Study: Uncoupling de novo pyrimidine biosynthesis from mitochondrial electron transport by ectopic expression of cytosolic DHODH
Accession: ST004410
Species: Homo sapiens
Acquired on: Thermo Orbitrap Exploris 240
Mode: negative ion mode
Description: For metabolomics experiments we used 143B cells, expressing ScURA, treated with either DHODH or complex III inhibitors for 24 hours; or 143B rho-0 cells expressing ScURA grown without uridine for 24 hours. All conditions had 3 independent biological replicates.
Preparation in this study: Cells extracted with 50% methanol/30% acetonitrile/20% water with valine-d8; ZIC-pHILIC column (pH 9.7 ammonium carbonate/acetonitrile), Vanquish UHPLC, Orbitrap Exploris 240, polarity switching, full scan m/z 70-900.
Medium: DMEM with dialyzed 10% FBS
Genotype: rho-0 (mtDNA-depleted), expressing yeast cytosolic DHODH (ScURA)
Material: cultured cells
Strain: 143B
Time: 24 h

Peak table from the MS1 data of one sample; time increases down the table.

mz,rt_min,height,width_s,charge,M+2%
143.108,20.03,1.8e5,13,-,-
310.878,20.04,2.2e5,18,-,-
244.906,20.04,2.2e5,16,-,-
325.184,20.04,2.1e5,24,-,-
162.960,20.06,4.2e5,28,-,-
334.896,20.16,3.3e5,13,-,-
101.024,20.17,1.9e5,27,-,-
169.098,20.17,1.7e5,22,-,-
205.160,20.19,2.2e5,14,-,-
311.169,20.20,2.0e5,9,-,-
285.271,20.20,1.5e5,5,-,-
312.914,20.20,1.3e5,12,-,-
129.092,20.20,1.2e5,8,-,-
206.047,20.22,2.7e5,24,-,-
377.982,20.22,2.4e5,9,-,-
87.009,20.22,1.8e5,7,-,-
221.155,20.22,1.6e5,6,-,-
89.043,20.25,2.3e5,8,-,-
199.134,20.25,1.3e5,7,-,-
185.118,20.27,1.5e5,20,-,-
255.237,20.29,2.8e5,6,-,-
85.030,20.29,2.4e5,55,-,-
60.981,20.29,2.2e5,26,-,-
237.134,20.29,1.5e5,8,-,-
60.987,20.32,5.7e5,9,-,-
204.913,20.32,2.4e5,47,-,-
294.904,20.32,2.4e5,22,-,-
166.994,20.32,1.8e5,4,-,-
146.966,20.33,1.9e5,17,-,-
310.878,20.35,1.6e5,10,-,-
60.995,20.40,1.0e6,5,-,-
87.009,20.41,2.2e5,13,-,-
87.045,20.43,2.0e5,18,-,-
61.000,20.45,6.1e5,7,-,-
60.986,20.45,5.9e5,9,-,-
143.071,20.45,2.0e5,10,-,-
281.249,20.46,2.4e5,37,-,-
205.160,20.46,2.3e5,6,-,-
238.128,20.48,2.0e5,17,-,-
199.000,20.49,2.5e5,14,-,-
61.000,20.51,6.9e5,9,-,-
185.118,20.53,2.6e5,12,-,-
61.003,20.53,2.0e5,25,-,-
241.217,20.54,2.9e5,70,-,-
244.906,20.54,2.3e5,30,-,-
221.155,20.54,1.8e5,6,-,-
117.019,20.56,2.5e5,24,-,-
169.098,20.58,1.5e5,13,-,-
143.108,20.59,1.4e5,8,-,-
60.986,20.61,8.1e5,17,-,-
162.960,20.61,4.4e5,38,-,-
60.981,20.62,2.8e5,38,-,-
129.056,20.62,2.6e5,14,-,-
430.993,20.64,1.4e5,7,-,-
237.134,20.67,2.1e5,10,-,-
60.999,20.69,6.4e5,6,-,-
239.140,20.70,3.5e5,43,-,-
205.160,20.70,2.0e5,12,-,-
73.030,20.74,7.8e5,17,-,-
87.009,20.74,1.9e5,4,-,-
162.982,20.74,1.9e5,11,-,-
87.045,20.74,1.8e5,13,-,-
157.087,20.75,1.4e5,10,-,-
312.914,20.77,1.3e5,10,-,-
325.184,20.78,2.4e5,31,-,-
185.118,20.78,2.2e5,27,-,-
178.903,20.80,1.7e5,8,-,-
294.904,20.85,3.0e5,25,-,-
311.169,20.85,2.4e5,46,-,-
140.978,20.85,2.2e5,36,-,-
185.155,20.88,1.6e5,16,-,-
61.997,20.90,7.8e5,5,-,-
290.029,20.94,1.9e5,24,-,-
184.961,20.96,4.0e5,29,-,-
205.160,20.99,2.5e5,21,-,-
269.248,20.99,1.6e5,6,-,-
377.982,21.01,2.2e5,12,-,-
129.056,21.01,2.1e5,12,-,-
80.012,21.01,1.9e5,11,-,-
89.043,21.03,2.6e5,35,-,-
204.913,21.04,2.0e5,41,-,-
199.000,21.06,2.4e5,15,-,-
98.967,21.06,1.8e5,9,-,-
61.000,21.07,6.6e5,13,-,-
162.982,21.07,1.8e5,16,-,-
61.004,21.09,2.8e5,15,-,-
87.045,21.12,2.9e5,21,-,-
60.981,21.14,2.6e5,12,-,-
325.184,21.14,2.3e5,37,-,-
87.009,21.14,1.7e5,14,-,-
60.986,21.15,5.7e5,12,-,-
96.009,21.17,1.2e5,8,-,-
101.024,21.20,2.9e5,31,-,-
226.864,21.22,4.3e5,11,-,-
143.108,21.30,1.9e5,13,-,-
80.012,21.30,1.7e5,10,-,-
61.004,21.32,2.0e5,22,-,-
244.906,21.33,2.3e5,7,-,-
68.996,21.33,1.4e5,6,-,-
237.134,21.35,2.6e5,17,-,-
91.022,21.38,7.1e5,119,-,-
226.863,21.41,5.8e5,70,-,-
227.202,21.43,4.4e5,19,-,-
281.249,21.43,3.4e5,14,-,-
205.160,21.43,1.6e5,7,-,-
244.906,21.43,1.4e5,8,-,-
184.968,21.44,1.4e5,10,-,-
294.904,21.49,1.9e5,31,-,-
60.999,21.51,5.5e5,6,-,-
290.029,21.52,1.4e5,9,-,-
400.867,21.54,1.4e5,7,-,-
87.009,21.57,2.3e5,25,-,-
157.087,21.57,1.6e5,9,-,-
60.009,21.59,3.1e5,75,-,-
430.993,21.59,1.5e5,8,-,-
312.011,21.60,3.3e5,4,-,-
60.986,21.67,6.4e5,12,-,-
60.999,21.68,4.1e5,7,-,-
199.134,21.70,1.8e5,11,-,-
143.071,21.72,1.6e5,13,-,-
140.978,21.72,1.2e5,10,-,-
310.878,21.73,1.2e5,9,-,-
143.108,21.76,2.1e5,12,-,-
334.896,21.76,1.6e5,10,-,-
61.003,21.78,2.5e5,39,-,-
206.950,21.78,2.0e5,17,-,-
60.987,21.80,7.5e5,7,-,-
185.118,21.80,1.9e5,19,-,-
237.134,21.81,1.8e5,26,-,-
400.868,21.81,1.3e5,12,-,-
61.000,21.83,7.7e5,9,-,-
166.994,21.83,1.8e5,16,-,-
204.913,21.83,1.8e5,8,-,-
68.996,21.84,1.7e5,10,-,-
60.987,21.89,7.1e5,13,-,-
297.244,21.89,2.8e5,18,-,-
89.043,21.89,1.8e5,21,-,-
129.056,21.91,2.7e5,64,-,-
325.185,21.91,1.7e5,13,-,-
281.161,21.94,1.3e5,10,-,-
237.124,21.97,1.0e6,224,-,-
226.864,21.97,5.4e5,8,-,-
171.103,21.97,3.5e5,8,-,-
98.967,21.97,1.6e5,12,-,-
350.869,21.99,1.6e5,5,-,-
182.964,22.00,7.1e5,25,-,-
87.009,22.05,1.9e5,22,-,-
167.058,22.05,1.5e5,14,-,-
61.007,22.07,1.6e5,7,-,-
80.012,22.08,2.0e5,11,-,-
293.176,22.10,2.7e5,63,-,-
162.982,22.10,1.7e5,17,-,-
224.166,22.10,1.6e5,10,-,-
294.904,22.10,1.4e5,11,-,-
60.999,22.12,6.9e5,8,-,-
204.913,22.16,1.8e5,14,-,-
94.981,22.20,5.7e5,57,-,-
281.249,22.20,2.4e5,52,-,-
101.024,22.23,2.7e5,35,-,-
61.003,22.24,2.2e5,10,-,-
334.896,22.24,2.0e5,26,-,-
312.011,22.26,3.4e5,26,-,-
85.030,22.28,3.4e5,96,-,-
297.244,22.31,2.7e5,16,-,-
60.986,22.34,7.6e5,9,-,-
61.006,22.37,1.8e5,9,-,-
64.001,22.37,1.4e5,5,-,-
169.098,22.40,2.3e5,21,-,-
115.076,22.40,1.8e5,13,-,-
60.986,22.42,7.4e5,6,-,-
60.999,22.42,4.9e5,7,-,-
87.009,22.42,1.8e5,12,-,-
185.118,22.42,1.6e5,12,-,-
377.982,22.42,1.6e5,9,-,-
241.217,22.44,2.6e5,60,-,-
205.160,22.44,2.0e5,10,-,-
68.996,22.44,1.3e5,11,-,-
290.029,22.45,2.2e5,9,-,-
199.000,22.47,3.0e5,34,-,-
80.012,22.53,1.7e5,12,-,-
184.961,22.60,2.0e5,12,-,-
205.160,22.61,1.8e5,9,-,-
157.087,22.61,1.4e5,11,-,-
171.139,22.63,5.4e5,22,-,-
60.009,22.63,2.0e5,22,-,-
143.071,22.68,1.7e5,17,-,-
89.043,22.71,1.8e5,18,-,-
334.896,22.74,1.4e5,15,-,-
204.913,22.74,1.2e5,11,-,-
297.244,22.75,2.3e5,26,-,-
285.271,22.75,1.8e5,9,-,-
226.865,22.77,3.1e5,6,-,-
98.967,22.77,1.7e5,11,-,-
253.217,22.80,3.0e5,11,-,-
237.134,22.80,2.3e5,7,-,-
224.166,22.80,1.2e5,8,-,-
185.118,22.82,2.3e5,14,-,-
157.087,22.82,1.4e5,7,-,-
311.169,22.85,2.0e5,11,-,-
143.108,22.85,1.8e5,13,-,-
60.995,22.87,7.8e5,15,-,-
60.999,22.87,5.8e5,7,-,-
85.030,22.87,2.2e5,11,-,-
377.982,22.88,1.9e5,11,-,-
91.022,22.93,6.6e5,27,-,-
112.986,22.95,7.9e5,98,-,-
61.000,22.95,6.8e5,5,-,-
226.862,22.95,5.3e5,13,-,-
129.056,22.96,2.2e5,11,-,-
